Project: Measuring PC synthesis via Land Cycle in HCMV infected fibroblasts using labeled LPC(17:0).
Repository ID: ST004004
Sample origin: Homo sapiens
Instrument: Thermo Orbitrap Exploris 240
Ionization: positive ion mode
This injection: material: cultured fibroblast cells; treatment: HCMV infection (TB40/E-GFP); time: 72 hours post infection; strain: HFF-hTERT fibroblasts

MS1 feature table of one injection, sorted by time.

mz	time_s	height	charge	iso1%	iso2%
413.1931	1009	5.0e4	-	-	-
573.4400	1009	6.3e4	-	-	-
660.5923	1010	5.3e4	-	-	-
535.3968	1012	3.7e5	-	-	-
657.5854	1012	1.6e5	-	-	-
988.9231	1012	7.1e4	-	-	-
512.5035	1013	5.6e4	-	-	-
299.0616	1014	6.0e4	-	-	-
465.2675	1014	5.6e4	-	-	-
461.2897	1014	4.9e4	-	-	-
535.1525	1016	6.5e4	-	-	-
702.3995	1018	7.7e4	-	-	-
443.2312	1018	6.7e4	-	-	-
707.3546	1018	6.2e4	-	-	-
381.2975	1018	9.3e4	-	-	-
423.2142	1024	6.2e5	-	-	-
531.2716	1024	1.8e5	-	-	-
466.1448	1028	6.7e4	-	-	-
741.6791	1028	5.8e4	-	-	-
904.8306	1029	7.6e4	-	-	-
470.2229	1029	5.6e4	-	-	-
377.2151	1031	2.5e5	-	-	-
629.5541	1032	1.6e5	-	-	-
683.3184	1032	1.7e5	-	-	-
548.3944	1034	5.9e4	-	-	-
804.5035	1034	5.2e4	-	-	-
495.2716	1036	5.3e4	-	-	-
576.4173	1037	4.9e4	-	-	-
483.2716	1039	4.5e5	-	-	-
517.2195	1040	9.8e4	-	-	-
648.5251	1041	8.6e4	-	-	-
377.1959	1042	1.3e5	-	-	-
499.1832	1042	7.1e4	-	-	-
593.4658	1042	5.4e4	-	-	-
520.3631	1043	4.5e5	-	-	-
684.3218	1043	8.8e4	-	-	-
279.1590	1044	1.7e5	-	-	-
720.4100	1044	7.7e4	-	-	-
447.3467	1044	5.1e4	-	-	-
532.2749	1046	7.2e4	-	-	-
572.4882	1046	1.5e5	-	-	-
428.1759	1046	9.8e4	-	-	-
728.6666	1047	8.4e4	-	-	-
658.4098	1047	6.1e4	-	-	-
722.5266	1047	5.1e4	-	-	-
453.2247	1048	2.1e5	-	-	-
409.1621	1048	1.5e5	-	-	-
962.9092	1048	6.7e4	-	-	-
681.4830	1048	5.4e4	-	-	-
341.3049	1048	5.1e4	-	-	-
904.8319	1049	8.1e4	-	-	-
767.4120	1049	5.8e4	-	-	-
471.2141	1050	2.8e5	1	38	-
824.7691	1050	5.5e4	-	-	-
768.7066	1051	6.2e4	1	43	-
399.3379	1051	5.0e4	-	-	-
520.4359	1051	1.2e5	-	-	-
713.6479	1051	7.9e4	-	-	-
568.2491	1051	5.6e4	-	-	-
478.3162	1052	5.9e5	-	-	-
469.2195	1052	2.1e5	-	-	-
457.1364	1052	1.1e5	-	-	-
726.3688	1052	7.6e4	-	-	-
490.3162	1052	6.2e4	-	-	-
526.2023	1055	1.2e5	-	-	-
420.3447	1055	7.8e4	-	-	-
442.2280	1056	3.7e5	-	-	-
427.1726	1056	3.1e5	-	-	-
484.1553	1056	1.9e5	1	33	-
341.1746	1056	4.9e4	-	-	-
381.1672	1057	6.5e5	-	-	-
490.2280	1057	2.7e5	-	-	-
666.3114	1057	5.3e4	-	-	-
838.7845	1057	5.0e4	-	-	-
424.2175	1059	1.8e5	-	-	-
210.1205	1059	1.1e5	-	-	-
568.2491	1059	6.0e4	-	-	-
450.3577	1060	2.6e5	-	-	-
675.5528	1060	1.2e5	-	-	-
400.1811	1060	5.4e5	-	-	-
521.4393	1061	4.9e4	-	-	-
493.2584	1063	7.3e4	-	-	-
457.1986	1063	6.1e4	-	-	-
461.3090	1063	6.0e4	-	-	-
548.3581	1064	8.3e4	1	36	-
904.8316	1064	7.8e4	-	-	-
757.3549	1064	5.5e4	-	-	-
527.3196	1065	8.9e4	-	-	-
401.1844	1065	6.8e4	-	-	-
786.4929	1065	5.1e4	-	-	-
429.0886	1065	6.4e4	-	-	-
382.1706	1066	1.6e5	-	-	-
678.3631	1066	6.7e4	-	-	-
484.2691	1067	5.9e5	-	-	-
574.2020	1067	5.1e4	-	-	-
665.3081	1068	1.1e5	-	-	-
405.2101	1069	8.5e4	-	-	-
700.6354	1070	1.4e5	-	-	-
464.2642	1071	1.6e5	-	-	-
563.4142	1071	9.6e4	-	-	-
554.3474	1071	8.1e4	-	-	-
372.3472	1071	5.3e4	-	-	-
660.3528	1074	8.5e4	-	-	-
550.3526	1074	2.0e5	-	-	-
878.8165	1074	7.6e4	-	-	-
725.3654	1075	1.4e5	-	-	-
396.3320	1075	9.3e4	-	-	-
643.3456	1075	5.2e4	-	-	-
478.3890	1076	5.4e5	-	-	-
568.3630	1076	4.3e5	-	-	-
503.3559	1076	1.5e5	-	-	-
756.6976	1076	6.0e4	-	-	-
396.3472	1076	5.9e4	-	-	-
596.3580	1076	4.9e4	-	-	-
765.5766	1077	2.1e5	-	-	-
616.4627	1077	1.8e5	-	-	-
228.2321	1077	5.8e4	-	-	-
989.9284	1077	5.1e4	-	-	-
422.2173	1078	1.9e5	-	-	-
760.5842	1078	9.4e4	-	-	-
721.4135	1078	4.9e4	-	-	-
506.3111	1079	5.5e4	-	-	-
448.2693	1080	1.3e5	-	-	-
341.2685	1081	8.8e4	-	-	-
398.3628	1082	2.7e5	-	-	-
562.4100	1082	2.5e5	-	-	-
460.3057	1082	1.8e5	-	-	-
479.3923	1082	1.7e5	-	-	-
419.2621	1082	1.5e5	-	-	-
464.3733	1082	1.2e5	-	-	-
470.3686	1082	6.7e4	-	-	-
503.4135	1082	6.5e4	-	-	-
671.6011	1083	6.6e5	-	-	-
526.3162	1083	2.3e5	-	-	-
502.3526	1083	3.6e5	-	-	-
395.2257	1083	3.1e5	-	-	-
576.4173	1083	6.1e4	-	-	-
596.3580	1083	5.5e4	-	-	-
479.3196	1084	1.8e5	-	-	-
904.8315	1086	8.1e4	-	-	-
835.2374	1086	5.3e4	-	-	-
602.4472	1087	8.9e4	-	-	-
601.5231	1091	1.2e5	-	-	-
431.2428	1091	7.2e4	-	-	-
762.4566	1091	5.9e4	-	-	-
482.4284	1091	5.2e4	-	-	-
551.3561	1092	7.4e4	-	-	-
418.2588	1092	5.2e5	-	-	-
569.3664	1092	1.7e5	1	27	-
490.3890	1092	6.2e4	-	-	-
704.5149	1093	8.6e4	-	-	-
878.8172	1093	6.7e4	-	-	-
412.1885	1093	6.0e4	-	-	-
811.7568	1096	7.1e4	-	-	-
417.1439	1097	7.9e4	-	-	-
904.8317	1097	7.7e4	-	-	-
491.2312	1098	6.3e4	-	-	-
212.2009	1102	5.0e4	-	-	-
335.2791	1105	7.6e4	-	-	-
573.4916	1106	7.0e4	-	-	-
485.3877	1110	4.9e4	-	-	-
579.2714	1115	5.4e4	-	-	-
610.4099	1117	1.2e5	-	-	-
794.4464	1119	4.9e4	-	-	-
399.3662	1120	8.9e4	-	-	-
752.3996	1120	5.0e4	-	-	-
442.2951	1121	9.3e4	-	-	-
904.8315	1121	6.2e4	-	-	-
399.3379	1122	5.5e4	-	-	-
878.8164	1127	6.2e4	-	-	-
507.3654	1129	9.5e4	-	-	-
312.3260	1129	7.0e4	-	-	-
543.4295	1130	7.2e4	-	-	-
760.5843	1132	5.4e5	-	-	-
513.8425	1132	4.9e4	-	-	-
339.3450	1133	1.1e5	-	-	-
675.5077	1133	5.6e4	-	-	-
904.8317	1134	7.3e4	-	-	-
740.6756	1138	1.0e5	-	-	-
498.3999	1141	1.5e5	-	-	-
484.3843	1142	1.4e5	-	-	-
663.6113	1142	6.3e4	-	-	-
494.4113	1147	1.3e5	-	-	-
528.4107	1148	1.8e5	-	-	-
542.4261	1148	1.6e5	-	-	-
488.3369	1148	8.8e4	-	-	-
878.8162	1152	7.5e4	-	-	-
488.3006	1154	8.3e4	-	-	-
904.8313	1158	7.5e4	-	-	-
358.3679	1162	9.8e4	-	-	-
285.1539	1169	5.0e4	-	-	-
904.8304	1170	5.3e4	-	-	-
908.7742	1175	5.6e4	-	-	-
221.1172	1176	7.7e4	-	-	-
529.4140	1176	5.9e4	-	-	-
904.8318	1178	7.6e4	-	-	-
611.4133	1179	6.4e4	-	-	-
514.3949	1180	8.8e4	-	-	-
499.4033	1182	5.3e4	-	-	-
447.3468	1190	5.5e4	-	-	-
474.0711	1197	1.7e5	-	-	-
572.4366	1200	2.0e5	-	-	-
630.4783	1200	1.5e5	-	-	-
617.4661	1200	9.7e4	-	-	-
766.5798	1200	7.9e4	-	-	-
878.8168	1200	6.2e4	-	-	-
420.3189	1200	5.8e4	-	-	-
512.2642	1200	5.5e4	-	-	-
532.4479	1200	5.5e4	-	-	-
763.7278	1200	5.3e4	-	-	-
904.8318	1200	5.3e4	-	-	-
685.6165	1201	1.2e5	-	-	-
516.3318	1201	9.8e4	-	-	-
357.3183	1201	8.6e4	-	-	-
506.3475	1201	7.1e4	-	-	-
415.2115	1201	6.8e4	-	-	-
532.3632	1204	6.5e4	-	-	-
380.3522	1204	9.3e4	-	-	-
631.4817	1206	5.6e4	-	-	-
484.2750	1210	8.6e4	-	-	-
751.5612	1213	8.3e4	-	-	-
565.4345	1213	5.4e4	-	-	-
646.4733	1213	7.5e4	1	35	-
485.2725	1214	2.1e5	-	-	-
258.2701	1217	7.9e4	-	-	-
454.3738	1220	1.1e5	-	-	-
426.3425	1221	6.4e4	-	-	-
660.4890	1222	1.4e5	-	-	-
904.8323	1222	5.6e4	-	-	-
700.2516	1224	5.8e4	-	-	-
944.8628	1229	5.1e4	-	-	-
366.3730	1233	9.1e4	-	-	-
225.1961	1237	9.7e4	-	-	-
420.2462	1239	5.9e4	-	-	-
349.2948	1241	6.2e4	-	-	-
690.4993	1243	4.9e4	-	-	-
414.2695	1244	2.5e5	-	-	-
521.3665	1245	1.5e5	-	-	-
286.3015	1245	8.4e4	-	-	-
258.2701	1248	7.3e4	-	-	-
661.4924	1249	6.3e4	-	-	-
904.8322	1255	7.7e4	-	-	-
302.3052	1255	6.9e4	-	-	-
906.2578	1260	5.3e4	-	-	-
415.2729	1260	4.9e4	-	-	-
674.5043	1262	1.2e5	-	-	-
878.8154	1263	6.0e4	-	-	-
209.1172	1272	6.9e5	-	-	-
722.5266	1273	5.0e4	-	-	-
592.4626	1274	2.0e5	-	-	-
419.2428	1275	1.9e5	-	-	-
274.2740	1276	1.5e5	1	15	-
878.8153	1276	5.9e4	-	-	-
279.2487	1276	4.9e4	-	-	-
593.4658	1282	5.2e4	-	-	-
209.1172	1283	6.5e5	-	-	-
209.1172	1292	6.8e5	-	-	-
521.7724	1294	5.4e4	-	-	-
413.1931	1296	4.9e4	-	-	-
513.8425	1298	1.1e5	-	-	-
904.8312	1300	5.3e4	-	-	-
393.2912	1301	8.0e4	-	-	-
587.4556	1302	6.3e4	-	-	-
962.9087	1302	5.6e4	-	-	-
878.8163	1306	5.9e4	-	-	-
585.4837	1306	6.8e4	-	-	-
613.5147	1306	5.7e4	-	-	-
762.5568	1307	5.5e4	1	48	-
761.5880	1308	6.1e4	-	-	-
295.9565	1309	1.3e5	-	-	-
520.3330	1310	9.5e4	-	-	-
920.5564	1310	8.8e4	-	-	-
446.2901	1310	7.9e4	-	-	-
310.0086	1310	7.6e4	-	-	-
435.3216	1310	7.2e4	-	-	-
543.3403	1310	6.3e4	2	72	-
565.3533	1310	6.1e4	2	83	-
876.5301	1310	5.5e4	-	-	-
832.5046	1310	5.3e4	-	-	-
564.3591	1310	1.6e5	1	24	-
608.3853	1310	1.2e5	-	-	-
397.1412	1310	1.2e5	1	21	-
415.1518	1310	1.1e5	-	-	-
964.5831	1310	6.6e4	-	-	-
639.3977	1310	5.8e4	2	48	-
491.3090	1310	5.4e4	-	-	-
1068.6459	1310	5.4e4	-	-	-
617.3843	1310	4.9e4	-	-	-
445.2334	1311	2.2e5	1	30	-
607.4336	1311	1.5e5	1	39	-
587.3665	1311	8.2e4	2	55	-
278.2453	1312	2.1e5	-	-	-
579.4021	1312	1.9e5	1	40	-
652.4114	1312	8.2e4	-	-	-
513.3222	1312	5.0e4	-	-	-
429.2402	1313	1.4e5	1	31	-
551.3710	1313	1.1e5	1	37	-
635.4648	1313	1.0e5	1	50	-
439.1883	1313	9.6e4	1	31	-
497.3818	1313	9.1e4	-	-	-
505.1988	1313	9.0e4	1	28	-
609.3794	1313	7.2e4	2	80	-
425.1362	1313	6.5e4	-	-	-
696.4375	1313	5.6e4	-	-	-
917.6984	1313	5.2e4	-	-	-
535.3352	1313	4.9e4	2	48	-
487.1882	1314	5.4e4	-	-	-
363.1566	1315	1.6e5	-	-	-
631.3928	1315	5.0e4	2	67	-
498.9013	1316	1.9e5	-	-	-
692.8347	1316	9.2e4	-	-	-
420.8850	1316	7.2e4	-	-	-
760.8218	1316	6.3e4	-	-	-
608.8771	1316	6.0e4	-	-	-
663.4961	1316	5.8e4	-	-	-
488.8723	1316	5.4e4	-	-	-
828.8091	1316	5.1e4	-	-	-
226.9515	1317	2.9e5	-	-	-
770.8505	1317	1.3e5	1	17	-
624.8473	1317	5.7e4	-	-	-
380.1341	1317	5.6e4	-	-	-
906.8245	1317	5.4e4	-	-	-
430.9139	1318	3.2e5	-	-	-
702.8634	1318	1.8e5	1	13	-
566.8887	1318	1.7e5	-	-	-
838.8374	1318	1.3e5	-	-	-
242.9254	1318	5.1e4	-	-	-
446.8879	1318	5.0e4	-	-	-
306.2766	1319	1.5e5	-	-	-
634.8762	1319	1.4e5	1	12	-
362.9264	1319	1.1e5	-	-	-
288.9219	1319	9.9e4	-	-	-
447.9040	1319	5.7e4	-	-	-
379.1307	1319	2.0e5	-	-	-
790.5591	1331	6.8e4	1	49	-
513.8430	1347	1.4e5	-	-	-
379.0138	1347	8.8e4	-	-	-
350.9825	1347	4.9e4	-	-	-
209.1172	1349	1.3e5	-	-	-
760.5849	1359	2.6e5	1	44	-
786.6006	1359	1.1e5	1	51	-
788.6169	1359	8.1e4	-	-	-
732.5540	1359	7.5e4	-	-	-
209.1171	1362	1.1e5	-	-	-
760.5849	1364	9.6e4	-	-	-
209.1171	1366	9.2e4	-	-	-
209.1172	1372	1.0e5	-	-	-
235.1692	1374	1.0e5	-	-	-
209.1172	1389	8.3e4	-	-	-
288.9219	1405	1.0e5	-	-	-
350.8924	1414	6.7e4	-	-	-
214.9176	1421	7.5e4	-	-	-
282.9049	1421	6.2e4	-	-	-
209.1172	1435	9.4e4	-	-	-
274.2740	1587	1.4e5	-	-	-
484.2691	1590	2.9e5	1	37	10
489.2246	1590	2.1e5	-	-	-
295.1903	1590	7.1e4	-	-	-
249.1849	1590	5.1e4	-	-	-
415.2115	1590	5.0e4	-	-	-
277.1797	1591	9.2e4	-	-	-
358.2012	1593	5.8e5	1	23	-
209.1172	1594	2.9e5	-	-	-
448.2693	1594	7.4e4	1	39	-
453.2247	1595	8.2e4	1	30	-
720.4099	1595	8.0e4	1	36	-
302.3053	1595	7.9e4	-	-	-
725.3652	1595	7.3e4	-	-	-
558.4208	1595	6.2e4	-	-	-
418.2587	1596	3.5e5	1	30	-
423.2142	1596	2.6e5	1	29	-
748.5408	1596	5.0e4	-	-	-
471.2141	1597	1.3e5	1	36	-
502.3525	1597	9.6e4	-	-	-
251.1641	1597	9.4e4	-	-	-
704.5144	1597	7.4e4	-	-	-
848.5139	1597	7.2e4	1	48	-
602.4472	1597	6.2e4	-	-	-
562.4099	1597	6.1e4	1	47	-
892.5400	1597	5.7e4	1	65	-
327.0780	1597	5.3e4	-	-	-
309.2060	1597	5.2e4	-	-	-
478.3162	1597	3.5e5	1	30	-
572.4364	1597	1.6e5	1	33	-
660.4889	1597	1.3e5	-	-	-
221.1172	1597	1.0e5	-	-	-
550.3526	1597	7.1e4	-	-	-
718.5302	1597	6.7e4	1	67	-
760.4621	1597	6.4e4	1	59	104
514.3948	1597	5.1e4	-	-	-
466.2587	1598	2.3e5	1	30	-
483.2715	1598	2.0e5	1	20	-
526.3161	1598	1.7e5	1	34	-
616.4627	1598	1.6e5	1	34	-
804.4884	1598	6.5e4	-	-	-
610.4096	1598	5.6e4	-	-	-
678.4779	1598	5.4e4	-	-	-
528.4105	1599	1.6e5	1	33	-
371.1627	1599	6.5e4	-	-	-
335.2791	1599	6.2e4	-	-	-
